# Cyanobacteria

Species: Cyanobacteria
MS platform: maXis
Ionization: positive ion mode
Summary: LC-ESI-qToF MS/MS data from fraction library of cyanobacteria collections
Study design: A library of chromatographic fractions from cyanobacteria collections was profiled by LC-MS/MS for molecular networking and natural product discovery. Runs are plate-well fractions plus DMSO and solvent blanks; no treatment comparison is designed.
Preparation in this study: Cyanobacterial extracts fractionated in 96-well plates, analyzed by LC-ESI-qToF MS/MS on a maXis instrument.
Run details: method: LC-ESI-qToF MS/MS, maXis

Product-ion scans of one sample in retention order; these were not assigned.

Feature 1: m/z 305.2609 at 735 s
>10%: 91.055,156.959,190.171,212.246,236.997,294.003,303.150.

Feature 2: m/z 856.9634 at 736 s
>10%: 122.090,148.126,157.124,176.152,226.951,242.924,275.158,285.152,362.925,378.897,434.132,441.297,463.308,529.307,551.231,579.438,583.882,585.252,585.893,754.559,776.043,784.597,795.616,823.605,852.598,853.599,853.724,854.646.

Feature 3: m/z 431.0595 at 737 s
>10%: 226.952,227.957,294.944,415.249,429.181,429.218,429.320. <10%: 117.088,157.084,184.905,228.116,277.142,309.280,310.212,311.302,362.226,362.924,374.268,386.970,428.239,428.278,428.357,429.281.

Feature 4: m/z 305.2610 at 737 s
>10%: 129.988,194.982,208.170,221.109,231.092,238.952,245.194,303.111,303.141.

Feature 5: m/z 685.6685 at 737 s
>10%: 683.437. <10%: 126.062,175.954,226.956,233.151,236.138,243.939,249.150,272.209,272.238,289.175,290.186,345.241,354.162,359.161,361.230,362.923,383.280,408.315,417.204,423.351,656.393,662.428,666.485,667.538,682.483,682.527,683.513.

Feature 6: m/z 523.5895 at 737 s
>10%: 158.960,184.884,191.142,245.115,246.119,247.111,251.162,270.316,284.253,312.308,320.863,371.878,384.898,388.827,436.483,455.310,457.026,517.437,521.209,521.307,521.354,521.593. <10%: 170.058,212.194,340.351,498.810,521.823,522.087.

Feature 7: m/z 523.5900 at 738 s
>10%: 151.146,228.272,245.115,251.164,255.292,256.299,262.932,267.208,270.313,285.205,298.107,298.346,312.236,313.334,382.332,419.306,429.183,437.184,467.424,478.293,481.217,516.033,520.578,520.821,521.302,521.387,521.584. <10%: 207.246.

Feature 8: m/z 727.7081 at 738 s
>10%: 194.126,199.092,226.948,233.013,274.036,287.151,289.225,299.104,307.226,308.228,345.236,346.187,353.141,362.931,441.388,459.905,469.931,488.873,507.140,555.478,595.909,685.434,686.439,698.495,706.163,714.797,725.543,725.598.

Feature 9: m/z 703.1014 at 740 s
>10%: 158.964,216.924,226.950,310.169,355.189,362.926,430.911,498.904,539.273,566.891,634.868,639.391,699.624,699.974,700.395,701.393. <10%: 207.151,363.073,397.260,469.918,476.332,569.322,572.470,595.938,633.396,657.544,681.514,701.551.

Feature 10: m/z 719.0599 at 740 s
>10%: 158.960,175.957,197.126,206.130,226.951,270.968,294.934,313.281,320.856,329.211,430.919,435.293,444.877,456.761,461.340,489.339,503.294,515.888,517.874,546.450,582.376,584.746,585.281,705.476,716.429,716.969,717.417,717.536.

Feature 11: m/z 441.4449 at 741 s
>10%: 143.103,166.093,234.886,235.048,250.885,270.976,273.149,283.177,299.209,319.110,330.853,333.159,341.190,370.889,371.157,372.178,375.193,399.233,400.257,400.998,408.267,439.154,439.240,439.279,439.317,439.345,439.390,439.502.

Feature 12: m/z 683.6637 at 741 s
>10%: 95.071,119.086,150.127,204.159,223.036,226.950,301.253,312.304,329.165,358.220,391.209,417.265,430.912,457.290,463.040,495.266,528.348,545.304,566.891,613.339,613.915,614.344,624.864,641.416,663.468,681.413,681.483,681.766.

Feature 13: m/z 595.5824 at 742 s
>10%: 130.025,158.963,172.119,177.107,218.081,226.953,227.171,255.288,283.263,287.155,294.945,325.077,336.151,339.292,343.166,345.245,372.934,373.238,430.920,482.573,525.290,538.587,553.432,592.430,592.472,593.268,593.310,593.474.

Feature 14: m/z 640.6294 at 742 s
>10%: 128.160,158.967,159.113,183.153,226.949,242.968,243.943,257.132,306.327,331.241,363.181,363.932,435.096,437.194,440.955,445.366,473.403,482.071,499.421,507.859,537.927,542.403,569.312,598.517,606.385,612.860,638.575,638.683.

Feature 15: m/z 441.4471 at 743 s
>10%: 135.034,168.112,174.156,261.183,275.189,299.234,307.018,307.287,314.981,315.175,320.308,337.211,351.248,363.284,371.259,372.261,373.241,375.272,383.419,399.359,401.378,411.334,438.332,438.363,439.345,439.420,439.479,441.453.

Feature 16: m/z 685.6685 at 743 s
>10%: 227.002,683.600. <10%: 140.132,149.088,150.161,151.166,193.135,198.235,228.861,237.214,275.234,289.252,301.253,361.322,411.294,414.027,431.028,443.330,448.165,472.431,537.715,609.039,619.685,639.652,641.689,642.579,682.848,683.690.

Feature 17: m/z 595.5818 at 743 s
>10%: 159.001,184.936,186.134,189.135,217.115,227.002,277.209,314.290,315.252,319.226,320.942,331.976,363.009,369.240,388.980,402.838,485.089,525.418,526.412,529.945,538.754,558.691,559.420,592.523,592.576,592.605,593.531,593.586.

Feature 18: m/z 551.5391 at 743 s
>10%: 181.132,184.928,193.091,199.144,208.197,227.007,236.128,249.246,277.279,282.007,325.360,345.088,395.111,469.447,481.378,482.401,486.224,509.400,512.198,521.413,549.432,549.452,549.600,549.789.

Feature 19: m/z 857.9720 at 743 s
>10%: 159.002,227.006,228.015,228.094,235.107,244.001,298.057,303.177,337.017,355.156,415.319,439.266,472.552,499.536,516.017,543.248,567.026,601.587,671.679,672.681,703.036,727.698,755.766,795.802,854.859,855.582,855.779,855.872.

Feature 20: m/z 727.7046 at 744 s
>10%: 159.002,183.100,189.176,223.090,227.005,243.182,266.023,273.264,284.899,307.295,308.303,311.230,334.021,352.969,359.331,375.264,403.006,427.423,441.402,475.468,525.465,559.364,561.512,595.074,685.599,686.597,687.604,725.780.

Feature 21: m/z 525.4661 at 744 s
>10%: 166.126,184.930,227.008,253.018,266.029,286.975,321.267,332.909,336.389,388.941,422.267,439.258,454.375,455.386,455.425,522.726,523.394,523.728. <10%: 153.036,166.085,228.283,229.210,244.011,323.160,325.130,327.312,416.492,497.443.

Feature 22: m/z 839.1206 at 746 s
>10%: 158.964,226.951,227.961,237.221,263.182,289.175,294.938,326.273,334.245,348.253,362.928,430.917,498.890,566.888,634.874,702.859,703.904,769.573,771.487,835.646,835.729. <10%: 207.101,515.244,537.904,540.412,703.848,747.537,835.597.

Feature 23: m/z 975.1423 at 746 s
>10%: 158.964,226.950,294.936,362.921,430.915,498.898,634.881,635.403,702.859,704.872,770.845,838.839,840.841,904.552. <10%: 248.204,254.967,265.960,369.235,375.968,431.916,436.940,441.302,465.243,568.897,641.532,651.316,677.772,703.854.

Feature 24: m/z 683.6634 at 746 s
>10%: 150.128,189.013,214.111,226.954,227.951,233.017,265.955,271.074,283.040,283.272,287.159,299.281,320.262,325.068,346.836,347.055,354.178,430.910,495.262,503.278,598.332,613.351,614.339,615.459,618.513,641.491,681.402,681.562.

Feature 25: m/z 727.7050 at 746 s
>10%: 129.993,151.110,151.137,158.969,172.111,174.940,189.139,205.084,217.109,226.951,252.871,308.220,320.864,348.260,362.931,385.238,414.178,447.897,483.203,522.901,528.302,537.899,641.361,669.581,685.433,686.435,725.384,725.706.

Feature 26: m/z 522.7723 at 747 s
>10%: 69.972,184.891,218.922,221.923,223.087,231.096,239.150,239.246,254.149,256.071,268.294,270.318,315.223,347.348,441.444,458.168,458.947,463.271,491.324,519.317,519.422,519.559,519.839,520.322,520.579,520.856,521.168,521.267.

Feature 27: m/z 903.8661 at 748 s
>10%: 158.961,226.950,227.945,246.277,362.927,430.908,494.562,519.241,549.396,565.243,566.890,623.274,625.265,626.278,627.271,634.873,702.857,770.846,838.650,838.855. <10%: 283.259,317.034,344.229,475.210,498.901,563.486,900.660,900.703.

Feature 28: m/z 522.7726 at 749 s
>10%: 111.119,124.115,159.964,186.891,188.997,204.176,240.266,242.923,243.084,245.114,249.916,270.317,279.175,301.123,315.878,316.968,388.872,408.325,455.311,464.507,476.275,503.309,504.329,505.036,519.302,519.573,520.595,521.194.

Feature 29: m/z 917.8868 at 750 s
>10%: 226.949,265.965,285.188,362.933,430.910,494.565,496.570,498.903,503.240,529.264,545.252,546.256,552.277,565.236,579.256,605.274,606.277,607.272,609.257,639.288,640.293,718.826,787.845,909.597,914.218,915.188,915.576,916.187.

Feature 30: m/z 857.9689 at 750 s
>10%: 158.965,216.923,226.953,243.943,309.268,390.188,430.912,435.359,442.299,452.527,466.539,467.536,518.934,530.058,711.445,755.580,855.677,856.216. <10%: 291.194,337.124,375.237,447.915,515.256,516.001,522.831,608.885,643.478,787.576.
